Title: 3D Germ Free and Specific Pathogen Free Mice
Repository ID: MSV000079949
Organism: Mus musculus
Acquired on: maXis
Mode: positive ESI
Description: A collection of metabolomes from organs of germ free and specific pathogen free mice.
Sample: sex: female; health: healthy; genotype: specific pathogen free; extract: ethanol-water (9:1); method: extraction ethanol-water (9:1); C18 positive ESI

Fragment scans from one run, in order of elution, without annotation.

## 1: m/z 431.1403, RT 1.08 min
[84.084, 12]
[120.020, 10]
[136.984, 10]
[137.046, 100]
[138.047, 11]
[138.849, 9]
[141.008, 12]
[167.823, 11]
[171.063, 8]
[177.002, 11]
[187.102, 9]
[196.926, 9]
[241.085, 13]
[244.132, 13]
[254.844, 14]
[274.925, 10]
[290.885, 12]
[316.840, 9]
[325.227, 9]
[327.155, 10]
[352.032, 10]
[369.084, 10]

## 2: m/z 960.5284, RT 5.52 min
[123.119, 44]
[163.065, 46]
[177.041, 44]
[195.092, 44]
[207.185, 49]
[217.163, 47]
[333.198, 39]
[376.807, 48]
[423.362, 48]
[424.364, 45]
[427.509, 39]
[441.377, 100]
[442.374, 80]
[470.321, 38]
[492.750, 59]
[501.160, 41]
[549.339, 44]
[551.250, 37]
[559.107, 41]
[574.667, 39]
[599.391, 39]
[647.918, 39]

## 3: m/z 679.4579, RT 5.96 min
[129.108, 13]
[136.085, 11]
[157.136, 13]
[176.032, 14]
[192.166, 13]
[207.008, 10]
[269.151, 11]
[276.985, 10]
[289.026, 13]
[365.217, 16]
[367.161, 10]
[369.198, 13]
[374.245, 11]
[395.114, 10]
[491.004, 11]
[492.996, 11]
[504.816, 11]
[608.193, 11]
[613.957, 11]
[670.429, 10]
[676.149, 12]
[679.462, 100]

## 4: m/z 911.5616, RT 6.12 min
[84.913, 9]
[194.050, 7]
[273.749, 7]
[315.196, 10]
[317.172, 7]
[366.202, 7]
[437.192, 100]
[437.284, 8]
[438.200, 31]
[439.197, 11]
[439.328, 11]
[440.963, 7]
[454.994, 6]
[484.082, 7]
[568.574, 8]
[572.953, 6]
[585.295, 8]
[605.716, 6]
[639.843, 8]
[750.871, 6]
[792.408, 7]
[826.144, 7]

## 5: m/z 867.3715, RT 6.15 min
[164.927, 4]
[231.116, 4]
[352.039, 3]
[437.188, 5]
[452.872, 4]
[453.167, 100]
[454.173, 21]
[455.166, 13]
[749.041, 4]

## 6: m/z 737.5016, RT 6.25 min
[98.981, 7]
[152.109, 6]
[221.138, 7]
[244.128, 5]
[247.100, 5]
[283.253, 6]
[322.155, 6]
[347.366, 5]
[352.953, 6]
[422.804, 5]
[437.195, 25]
[438.204, 11]
[440.199, 6]
[444.154, 5]
[453.176, 8]
[457.214, 5]
[531.131, 6]
[535.189, 7]
[552.334, 5]
[597.083, 6]
[683.323, 7]
[737.500, 100]

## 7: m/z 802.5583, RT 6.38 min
[85.029, 9]
[124.079, 13]
[129.093, 11]
[131.147, 10]
[238.258, 15]
[256.258, 12]
[256.293, 9]
[257.277, 9]
[291.150, 10]
[297.112, 10]
[307.860, 9]
[331.216, 9]
[336.231, 10]
[343.222, 9]
[410.267, 100]
[411.277, 12]
[411.344, 10]
[413.277, 25]
[415.277, 58]
[432.770, 15]
[475.245, 11]
[799.443, 9]

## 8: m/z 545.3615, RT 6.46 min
[104.103, 9]
[109.100, 8]
[147.067, 9]
[184.082, 12]
[189.048, 9]
[199.128, 8]
[233.060, 10]
[251.081, 9]
[251.179, 10]
[257.133, 9]
[271.118, 8]
[275.148, 9]
[313.212, 9]
[357.164, 9]
[361.103, 13]
[389.197, 9]
[392.703, 9]
[397.797, 16]
[419.148, 9]
[445.389, 10]
[452.880, 12]
[545.363, 100]

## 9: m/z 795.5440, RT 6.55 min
[104.109, 12]
[162.059, 12]
[249.023, 11]
[260.117, 15]
[295.176, 16]
[327.933, 13]
[354.187, 14]
[373.009, 9]
[437.219, 12]
[440.784, 11]
[500.301, 22]
[506.381, 13]
[522.261, 14]
[534.661, 10]
[587.992, 9]
[594.905, 10]
[597.526, 10]
[619.335, 11]
[646.963, 13]
[654.763, 11]
[658.079, 10]
[795.546, 100]

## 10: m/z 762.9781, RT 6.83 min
[104.108, 52]
[105.105, 8]
[211.093, 11]
[417.251, 7]
[421.342, 8]
[435.139, 9]
[459.247, 13]
[495.349, 9]
[496.331, 9]
[497.311, 8]
[506.104, 16]
[515.341, 13]
[515.774, 14]
[518.321, 100]
[519.322, 25]
[521.823, 8]
[534.307, 12]
[545.280, 9]
[649.292, 8]
[701.274, 7]
[733.360, 8]
[760.584, 13]

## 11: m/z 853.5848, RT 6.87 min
[117.081, 12]
[185.041, 12]
[220.093, 12]
[222.245, 13]
[279.147, 11]
[293.212, 12]
[330.085, 13]
[333.184, 13]
[333.209, 12]
[433.196, 12]
[462.273, 13]
[499.200, 14]
[518.315, 17]
[519.155, 12]
[520.384, 12]
[526.249, 21]
[538.394, 12]
[539.299, 11]
[544.346, 22]
[726.334, 15]
[850.043, 14]
[853.581, 100]

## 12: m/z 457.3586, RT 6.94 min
[136.957, 7]
[154.971, 3]
[177.024, 19]
[192.995, 5]
[195.040, 8]
[211.010, 5]
[247.030, 4]
[252.970, 5]
[266.336, 11]
[284.348, 5]
[285.349, 4]
[337.331, 6]
[347.028, 6]
[365.042, 7]
[383.060, 4]
[399.299, 8]
[400.298, 4]
[417.317, 100]
[418.319, 6]
[420.296, 4]
[433.287, 10]
[451.298, 4]

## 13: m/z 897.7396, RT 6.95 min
[104.129, 6]
[198.087, 7]
[266.327, 16]
[284.354, 12]
[399.300, 13]
[417.317, 37]
[418.322, 13]
[438.381, 27]
[439.377, 9]
[460.367, 100]
[460.435, 7]
[461.370, 23]
[462.370, 6]
[482.449, 14]
[482.455, 7]
[504.449, 8]
[504.498, 6]
[809.577, 6]
[809.616, 8]
[852.643, 14]
[853.671, 6]
[868.669, 5]

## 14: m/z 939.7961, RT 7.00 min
[104.129, 6]
[443.338, 16]
[444.337, 6]
[480.437, 18]
[481.443, 12]
[502.422, 100]
[503.427, 30]
[504.434, 14]
[505.439, 5]
[518.397, 3]

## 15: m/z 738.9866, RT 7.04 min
[100.895, 16]
[104.108, 100]
[106.051, 17]
[263.139, 15]
[278.224, 16]
[379.235, 14]
[436.275, 15]
[443.252, 20]
[443.308, 13]
[462.423, 16]
[480.342, 17]
[481.352, 14]
[499.306, 18]
[499.818, 32]
[502.326, 96]
[503.330, 44]
[503.406, 14]
[504.329, 21]
[510.222, 13]
[608.454, 13]
[658.282, 14]
[738.987, 39]

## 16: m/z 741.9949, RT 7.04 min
[104.106, 28]
[413.083, 7]
[433.738, 6]
[438.216, 6]
[443.253, 21]
[444.137, 6]
[444.257, 5]
[462.334, 6]
[472.393, 7]
[480.344, 10]
[499.816, 10]
[500.818, 6]
[501.326, 6]
[502.326, 100]
[502.387, 9]
[503.337, 25]
[504.339, 14]
[519.298, 8]
[557.298, 6]
[558.269, 6]
[738.992, 11]
[739.496, 8]

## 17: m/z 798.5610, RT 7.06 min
[104.107, 33]
[140.069, 11]
[167.077, 9]
[241.106, 10]
[332.980, 11]
[352.273, 12]
[413.195, 11]
[432.211, 10]
[443.252, 30]
[445.263, 13]
[480.350, 16]
[481.352, 9]
[502.326, 100]
[503.331, 39]
[503.401, 11]
[504.337, 10]
[505.337, 11]
[506.389, 11]
[529.281, 12]
[587.272, 10]
[675.968, 10]
[692.231, 10]

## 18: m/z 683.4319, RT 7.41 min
[186.097, 12]
[202.032, 11]
[242.284, 10]
[248.220, 10]
[253.032, 11]
[258.027, 12]
[293.243, 9]
[318.261, 13]
[335.270, 10]
[340.191, 9]
[341.303, 16]
[353.271, 10]
[375.277, 12]
[401.279, 10]
[414.232, 9]
[427.966, 9]
[537.417, 9]
[562.953, 10]
[570.962, 12]
[572.012, 9]
[678.613, 10]
[683.432, 100]

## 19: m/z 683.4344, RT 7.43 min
[153.089, 11]
[206.982, 17]
[232.172, 11]
[245.002, 11]
[246.105, 10]
[247.205, 12]
[254.067, 11]
[301.217, 10]
[325.270, 12]
[371.179, 10]
[375.254, 13]
[389.274, 12]
[389.319, 10]
[394.229, 11]
[405.362, 10]
[433.022, 12]
[473.098, 10]
[477.232, 10]
[488.123, 10]
[511.740, 13]
[665.057, 12]
[683.437, 100]

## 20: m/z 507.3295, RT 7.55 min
[89.100, 14]
[98.974, 12]
[146.983, 12]
[151.143, 12]
[171.063, 15]
[184.079, 14]
[200.099, 13]
[222.003, 12]
[238.119, 16]
[254.905, 12]
[292.301, 13]
[318.183, 13]
[321.233, 12]
[338.306, 23]
[353.197, 13]
[365.299, 12]
[367.321, 14]
[381.217, 13]
[431.267, 13]
[449.036, 11]
[466.353, 13]
[507.329, 100]

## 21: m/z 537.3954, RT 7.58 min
[98.986, 14]
[118.086, 12]
[151.030, 12]
[155.076, 11]
[165.093, 13]
[198.974, 11]
[208.071, 11]
[217.108, 11]
[217.202, 14]
[225.113, 21]
[242.279, 20]
[246.212, 12]
[259.134, 11]
[263.162, 11]
[292.149, 14]
[321.229, 13]
[335.194, 13]
[343.157, 11]
[396.943, 12]
[479.258, 15]
[479.353, 18]
[537.395, 100]

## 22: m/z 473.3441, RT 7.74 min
[95.089, 5]
[121.097, 5]
[133.098, 6]
[135.113, 11]
[136.117, 5]
[142.938, 7]
[163.154, 6]
[169.105, 6]
[172.122, 6]
[181.050, 5]
[183.113, 5]
[192.100, 6]
[199.238, 8]
[203.182, 6]
[207.137, 7]
[309.135, 7]
[369.317, 6]
[423.374, 7]
[435.342, 6]
[450.224, 8]
[471.241, 5]
[473.345, 100]

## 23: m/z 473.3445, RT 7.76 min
[89.058, 9]
[91.054, 9]
[130.999, 9]
[152.919, 12]
[156.962, 9]
[159.847, 9]
[173.175, 9]
[193.052, 10]
[203.185, 9]
[206.200, 12]
[211.064, 12]
[215.030, 9]
[260.919, 11]
[298.354, 9]
[307.202, 8]
[311.189, 11]
[313.333, 12]
[321.214, 9]
[349.292, 10]
[413.229, 9]
[414.211, 12]
[473.342, 100]

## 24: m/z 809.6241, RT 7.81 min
[87.035, 9]
[172.984, 11]
[184.071, 41]
[202.894, 10]
[213.015, 10]
[262.981, 11]
[295.149, 9]
[312.152, 12]
[351.250, 100]
[352.256, 30]
[352.995, 10]
[353.255, 15]
[357.145, 9]
[367.243, 11]
[457.334, 10]
[481.370, 66]
[482.358, 9]
[482.398, 10]
[483.174, 10]
[483.365, 16]
[537.389, 17]
[538.401, 17]

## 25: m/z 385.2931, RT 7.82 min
[95.087, 4]
[99.082, 3]
[121.101, 3]
[151.869, 3]
[177.087, 4]
[203.083, 3]
[209.010, 3]
[232.117, 4]
[282.919, 3]
[285.748, 3]
[295.159, 3]
[313.752, 4]
[324.324, 16]
[325.324, 3]
[333.906, 3]
[342.203, 3]
[343.023, 3]
[343.285, 3]
[348.286, 3]
[383.408, 3]
[383.451, 3]
[385.292, 100]

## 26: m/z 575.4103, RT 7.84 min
[89.060, 11]
[145.071, 9]
[247.116, 11]
[247.166, 13]
[289.088, 10]
[291.197, 11]
[291.240, 13]
[297.247, 17]
[301.152, 11]
[305.212, 13]
[307.169, 12]
[308.073, 9]
[309.173, 10]
[335.248, 9]
[339.282, 10]
[350.274, 10]
[401.307, 11]
[416.314, 12]
[487.233, 9]
[545.433, 11]
[573.342, 11]
[575.414, 100]

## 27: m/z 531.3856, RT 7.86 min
[89.004, 11]
[94.074, 12]
[103.045, 12]
[115.019, 15]
[143.013, 24]
[145.984, 9]
[164.930, 9]
[205.051, 11]
[234.124, 9]
[239.059, 10]
[262.144, 10]
[271.259, 9]
[293.185, 10]
[315.169, 11]
[329.216, 10]
[438.267, 11]
[440.989, 9]
[446.323, 10]
[467.275, 9]
[472.268, 10]
[511.018, 10]
[531.387, 100]

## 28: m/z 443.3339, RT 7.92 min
[81.073, 10]
[96.109, 9]
[107.081, 6]
[110.108, 6]
[123.115, 8]
[136.928, 7]
[146.083, 8]
[150.123, 7]
[162.127, 7]
[167.147, 8]
[181.121, 6]
[192.183, 7]
[206.117, 7]
[211.150, 6]
[220.035, 8]
[222.195, 7]
[229.204, 7]
[246.192, 11]
[271.184, 8]
[279.162, 10]
[441.301, 11]
[443.335, 100]

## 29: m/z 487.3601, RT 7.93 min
[102.095, 10]
[109.030, 10]
[109.096, 7]
[118.056, 7]
[133.083, 9]
[161.063, 8]
[165.094, 10]
[178.115, 10]
[273.040, 9]
[291.164, 9]
[314.231, 9]
[328.182, 11]
[340.995, 8]
[343.190, 10]
[357.142, 13]
[367.190, 10]
[368.192, 8]
[425.256, 9]
[445.987, 11]
[483.948, 7]
[485.804, 7]
[487.360, 100]

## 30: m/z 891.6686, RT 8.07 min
[377.268, 7]
[537.392, 100]
[537.496, 4]
[538.396, 38]
[539.392, 15]

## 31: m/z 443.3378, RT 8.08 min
[107.085, 11]
[109.100, 12]
[110.103, 12]
[133.108, 12]
[135.118, 13]
[144.098, 12]
[147.127, 13]
[151.111, 12]
[159.118, 12]
[175.116, 14]
[181.958, 16]
[187.150, 15]
[189.167, 11]
[209.171, 12]
[210.965, 11]
[217.154, 11]
[235.180, 12]
[255.211, 11]
[260.245, 11]
[371.207, 13]
[385.271, 11]
[443.333, 100]

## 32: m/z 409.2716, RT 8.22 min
[78.100, 9]
[93.076, 12]
[94.080, 13]
[94.994, 11]
[97.100, 15]
[107.968, 8]
[113.000, 100]
[114.868, 8]
[119.099, 8]
[135.122, 9]
[137.865, 8]
[149.026, 12]
[167.067, 8]
[168.999, 11]
[169.028, 24]
[172.117, 9]
[178.994, 8]
[196.088, 10]
[196.985, 10]
[205.119, 9]
[234.900, 9]
[255.114, 13]

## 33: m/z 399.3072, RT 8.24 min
[107.087, 23]
[117.070, 11]
[121.103, 14]
[145.102, 11]
[165.150, 13]
[177.129, 13]
[181.045, 11]
[181.122, 13]
[197.125, 14]
[212.055, 11]
[219.165, 14]
[224.092, 15]
[257.258, 11]
[277.280, 10]
[283.263, 16]
[297.308, 19]
[311.301, 12]
[322.170, 11]
[338.016, 10]
[349.299, 11]
[357.160, 13]
[399.307, 100]

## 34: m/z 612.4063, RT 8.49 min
[109.105, 16]
[121.016, 12]
[142.129, 20]
[194.996, 12]
[237.877, 16]
[242.287, 12]
[255.156, 17]
[256.160, 14]
[259.158, 13]
[279.077, 13]
[281.050, 12]
[288.247, 16]
[333.244, 15]
[334.224, 13]
[343.263, 12]
[376.176, 12]
[410.253, 13]
[498.278, 12]
[552.372, 13]
[609.356, 17]
[609.643, 12]
[612.400, 100]

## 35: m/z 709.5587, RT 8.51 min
[242.052, 3]
[264.059, 3]
[294.855, 3]
[305.219, 3]
[336.717, 3]
[351.249, 7]
[353.266, 100]
[354.270, 20]
[354.359, 3]
[356.278, 4]
[379.284, 52]
[380.284, 20]
[381.288, 4]

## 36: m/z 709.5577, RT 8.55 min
[55.917, 4]
[112.028, 5]
[190.149, 4]
[221.135, 5]
[244.159, 4]
[274.770, 4]
[291.153, 4]
[305.241, 5]
[337.249, 4]
[349.209, 6]
[350.270, 7]
[351.251, 32]
[352.249, 12]
[352.285, 8]
[352.763, 4]
[353.265, 90]
[354.272, 32]
[355.268, 7]
[376.766, 4]
[379.282, 100]
[380.285, 22]
[381.286, 7]

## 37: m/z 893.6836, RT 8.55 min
[379.285, 3]
[537.395, 100]
[538.399, 40]
[539.397, 10]
[540.392, 3]

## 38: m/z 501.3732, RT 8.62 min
[87.042, 8]
[99.039, 7]
[142.944, 8]
[146.913, 7]
[151.079, 9]
[169.048, 6]
[184.949, 7]
[193.109, 7]
[195.068, 6]
[210.074, 10]
[211.107, 8]
[212.130, 7]
[221.049, 10]
[239.058, 8]
[257.099, 7]
[279.126, 8]
[347.259, 7]
[370.142, 7]
[371.183, 7]
[443.286, 8]
[446.019, 8]
[501.374, 100]

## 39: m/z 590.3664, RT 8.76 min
[99.043, 13]
[153.887, 16]
[181.085, 13]
[223.100, 19]
[229.084, 13]
[234.147, 16]
[257.083, 13]
[277.132, 12]
[280.160, 16]
[303.253, 14]
[335.224, 12]
[337.270, 18]
[371.173, 14]
[418.218, 18]
[421.209, 12]
[474.265, 13]
[508.370, 15]
[530.349, 18]
[531.346, 24]
[534.337, 25]
[588.450, 12]
[590.365, 100]

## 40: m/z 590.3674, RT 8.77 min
[90.969, 7]
[107.970, 7]
[188.085, 7]
[217.146, 8]
[223.091, 19]
[232.134, 7]
[234.151, 24]
[262.142, 11]
[278.143, 7]
[280.155, 15]
[316.172, 7]
[335.157, 7]
[337.259, 9]
[354.169, 7]
[361.297, 7]
[418.224, 10]
[474.279, 9]
[478.247, 18]
[530.349, 14]
[574.420, 8]
[588.209, 7]
[590.368, 100]

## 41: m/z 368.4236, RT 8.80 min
[93.072, 11]
[95.087, 11]
[133.087, 14]
[149.009, 12]
[150.135, 12]
[152.870, 14]
[165.163, 12]
[199.030, 15]
[203.123, 17]
[207.203, 14]
[217.166, 12]
[217.189, 10]
[223.953, 15]
[229.006, 10]
[249.177, 14]
[267.266, 12]
[268.307, 11]
[269.256, 11]
[324.326, 100]
[325.332, 17]
[345.934, 12]
[368.421, 56]

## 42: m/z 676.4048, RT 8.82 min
[105.055, 25]
[147.912, 17]
[179.985, 25]
[181.948, 17]
[190.092, 18]
[254.144, 21]
[261.167, 19]
[283.114, 17]
[286.140, 19]
[306.183, 18]
[319.269, 18]
[321.283, 17]
[353.231, 17]
[403.329, 17]
[406.252, 20]
[504.255, 24]
[537.506, 19]
[538.396, 20]
[557.323, 21]
[564.294, 18]
[616.400, 19]
[676.404, 100]

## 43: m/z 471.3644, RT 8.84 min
[98.107, 11]
[132.089, 9]
[139.067, 8]
[141.029, 12]
[200.860, 9]
[202.172, 12]
[204.110, 13]
[220.973, 11]
[222.937, 9]
[226.181, 8]
[237.984, 11]
[247.858, 8]
[267.286, 11]
[278.828, 10]
[278.945, 9]
[294.248, 9]
[307.111, 11]
[337.107, 8]
[356.207, 13]
[426.327, 12]
[433.449, 11]
[471.367, 100]

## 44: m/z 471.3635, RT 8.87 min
[89.058, 10]
[149.099, 12]
[164.930, 15]
[226.108, 15]
[235.222, 20]
[240.249, 10]
[246.126, 13]
[251.044, 13]
[255.152, 11]
[266.980, 10]
[295.237, 13]
[343.255, 12]
[355.167, 13]
[357.246, 10]
[357.439, 13]
[371.168, 11]
[377.066, 10]
[423.298, 11]
[425.325, 11]
[433.236, 14]
[449.287, 14]
[471.366, 100]

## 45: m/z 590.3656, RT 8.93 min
[58.005, 17]
[125.063, 18]
[131.038, 18]
[174.023, 16]
[177.096, 17]
[199.111, 16]
[202.064, 16]
[214.130, 15]
[216.136, 31]
[236.135, 20]
[280.152, 28]
[379.029, 17]
[416.201, 21]
[422.262, 16]
[530.345, 29]
[531.338, 21]
[531.390, 16]
[584.457, 16]
[586.068, 18]
[587.414, 33]
[588.426, 52]
[590.367, 100]

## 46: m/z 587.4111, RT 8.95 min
[174.127, 14]
[189.117, 13]
[199.072, 14]
[216.130, 12]
[262.147, 32]
[278.137, 15]
[301.142, 13]
[304.909, 14]
[334.201, 12]
[345.191, 12]
[358.196, 15]
[395.699, 14]
[402.067, 13]
[405.158, 12]
[421.252, 37]
[422.256, 15]
[468.306, 12]
[470.317, 15]
[528.328, 26]
[530.331, 23]
[585.389, 14]
[587.414, 100]

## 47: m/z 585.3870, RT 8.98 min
[137.053, 43]
[153.054, 22]
[181.053, 18]
[207.100, 20]
[219.139, 31]
[223.174, 25]
[235.131, 20]
[235.250, 23]
[278.139, 34]
[280.144, 26]
[282.170, 19]
[284.174, 19]
[296.148, 19]
[317.194, 31]
[319.844, 20]
[364.322, 21]
[388.245, 21]
[397.373, 19]
[421.255, 100]
[422.259, 35]
[551.419, 19]
[585.386, 44]

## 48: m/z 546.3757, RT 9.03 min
[62.069, 13]
[145.020, 14]
[185.144, 12]
[207.065, 29]
[211.098, 12]
[217.124, 14]
[219.103, 11]
[225.074, 26]
[226.085, 11]
[239.095, 14]
[305.168, 12]
[322.127, 33]
[336.180, 12]
[377.195, 26]
[378.226, 30]
[392.235, 13]
[434.255, 45]
[436.270, 14]
[489.320, 17]
[500.369, 12]
[544.373, 14]
[546.375, 100]

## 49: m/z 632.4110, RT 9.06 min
[116.072, 7]
[203.052, 7]
[205.090, 9]
[213.066, 7]
[217.107, 8]
[217.127, 7]
[308.147, 11]
[312.109, 8]
[369.060, 8]
[460.267, 25]
[461.266, 11]
[502.273, 11]
[518.270, 7]
[520.286, 18]
[521.293, 16]
[569.375, 7]
[572.389, 40]
[573.395, 15]
[593.445, 8]
[629.396, 8]
[630.396, 23]
[632.411, 100]

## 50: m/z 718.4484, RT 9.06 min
[60.940, 8]
[158.050, 8]
[163.926, 10]
[181.102, 7]
[237.080, 8]
[309.127, 9]
[309.215, 7]
[319.122, 7]
[327.788, 7]
[328.249, 8]
[363.289, 7]
[414.150, 7]
[434.230, 7]
[486.283, 7]
[487.205, 8]
[546.305, 14]
[598.392, 11]
[658.421, 45]
[659.430, 10]
[660.476, 7]
[716.429, 7]
[718.446, 100]

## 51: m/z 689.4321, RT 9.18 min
[157.104, 23]
[184.076, 21]
[217.107, 21]
[231.182, 20]
[233.181, 28]
[250.146, 20]
[255.161, 20]
[268.121, 22]
[277.153, 20]
[283.112, 22]
[295.186, 20]
[316.994, 20]
[327.228, 23]
[338.198, 22]
[435.285, 51]
[458.987, 22]
[473.285, 29]
[607.432, 28]
[608.435, 21]
[629.414, 33]
[671.330, 20]
[689.432, 100]

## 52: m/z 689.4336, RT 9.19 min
[87.044, 15]
[139.076, 16]
[176.112, 14]
[186.124, 17]
[219.169, 14]
[247.166, 14]
[250.159, 16]
[278.151, 15]
[281.193, 16]
[305.184, 20]
[313.125, 18]
[333.227, 14]
[377.310, 21]
[395.256, 14]
[407.336, 15]
[435.284, 29]
[445.973, 17]
[607.425, 19]
[608.431, 31]
[629.421, 29]
[686.447, 14]
[689.437, 100]

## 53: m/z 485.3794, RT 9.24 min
[80.945, 12]
[118.083, 11]
[143.090, 11]
[167.103, 10]
[177.007, 12]
[177.087, 13]
[184.884, 11]
[187.026, 14]
[209.136, 10]
[221.224, 12]
[225.189, 10]
[233.230, 13]
[283.089, 12]
[287.144, 10]
[307.169, 13]
[309.173, 13]
[389.264, 12]
[430.053, 10]
[483.221, 10]
[483.304, 15]
[483.337, 12]
[485.381, 100]

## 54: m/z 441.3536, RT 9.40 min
[105.073, 8]
[107.967, 12]
[125.023, 10]
[142.027, 9]
[151.157, 10]
[169.118, 9]
[199.072, 9]
[249.214, 10]
[268.271, 10]
[279.110, 10]
[297.883, 9]
[298.254, 9]
[298.306, 10]
[328.184, 10]
[341.188, 13]
[346.152, 9]
[369.783, 13]
[373.247, 10]
[389.394, 9]
[398.361, 9]
[439.244, 10]
[441.353, 100]

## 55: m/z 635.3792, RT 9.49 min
[105.055, 15]
[125.102, 14]
[142.962, 18]
[151.079, 13]
[173.134, 15]
[184.068, 13]
[209.084, 44]
[210.084, 18]
[223.148, 13]
[244.132, 14]
[251.090, 30]
[251.146, 19]
[291.178, 13]
[334.167, 13]
[352.189, 13]
[366.207, 13]
[430.900, 13]
[576.360, 18]
[613.375, 16]
[632.420, 100]
[633.422, 30]
[635.380, 61]

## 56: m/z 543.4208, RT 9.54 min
[80.949, 14]
[110.060, 23]
[125.024, 13]
[139.076, 21]
[156.066, 18]
[165.056, 11]
[166.053, 13]
[167.073, 19]
[181.088, 11]
[183.064, 18]
[185.083, 18]
[237.092, 11]
[258.137, 29]
[264.121, 13]
[284.271, 12]
[300.128, 14]
[370.255, 23]
[371.310, 12]
[433.244, 21]
[434.250, 23]
[541.461, 11]
[543.424, 100]

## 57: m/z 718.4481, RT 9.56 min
[87.046, 9]
[117.089, 13]
[157.122, 9]
[175.135, 11]
[184.072, 18]
[206.146, 11]
[217.175, 10]
[233.171, 14]
[246.155, 9]
[288.160, 15]
[297.135, 9]
[313.175, 10]
[354.094, 10]
[371.226, 10]
[441.276, 14]
[551.350, 10]
[563.406, 9]
[597.667, 10]
[658.418, 12]
[659.429, 12]
[716.427, 14]
[718.449, 100]

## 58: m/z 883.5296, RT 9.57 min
[117.088, 11]
[159.144, 11]
[191.033, 11]
[208.872, 11]
[261.967, 11]
[291.971, 13]
[342.302, 14]
[416.186, 12]
[471.235, 19]
[472.260, 11]
[500.975, 13]
[510.707, 14]
[527.373, 12]
[529.319, 12]
[552.357, 16]
[581.236, 12]
[582.240, 24]
[593.262, 12]
[820.180, 11]
[879.582, 17]
[881.617, 17]
[883.533, 100]

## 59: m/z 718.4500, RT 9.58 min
[115.081, 24]
[117.090, 38]
[175.134, 23]
[189.077, 37]
[207.148, 23]
[237.104, 26]
[273.162, 23]
[289.189, 24]
[293.174, 20]
[331.208, 20]
[343.273, 23]
[363.283, 21]
[371.164, 23]
[380.090, 23]
[389.246, 34]
[407.261, 22]
[551.356, 30]
[595.025, 20]
[598.453, 22]
[697.456, 21]
[716.427, 27]
[718.457, 100]

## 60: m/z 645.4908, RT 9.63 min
[133.103, 16]
[167.103, 15]
[207.094, 18]
[213.133, 24]
[218.051, 14]
[225.105, 14]
[232.057, 16]
[233.166, 14]
[263.200, 16]
[267.113, 19]
[291.207, 19]
[317.984, 15]
[339.190, 14]
[365.096, 14]
[384.814, 14]
[425.239, 14]
[445.420, 15]
[469.241, 14]
[517.404, 15]
[621.121, 14]
[642.409, 22]
[645.488, 100]
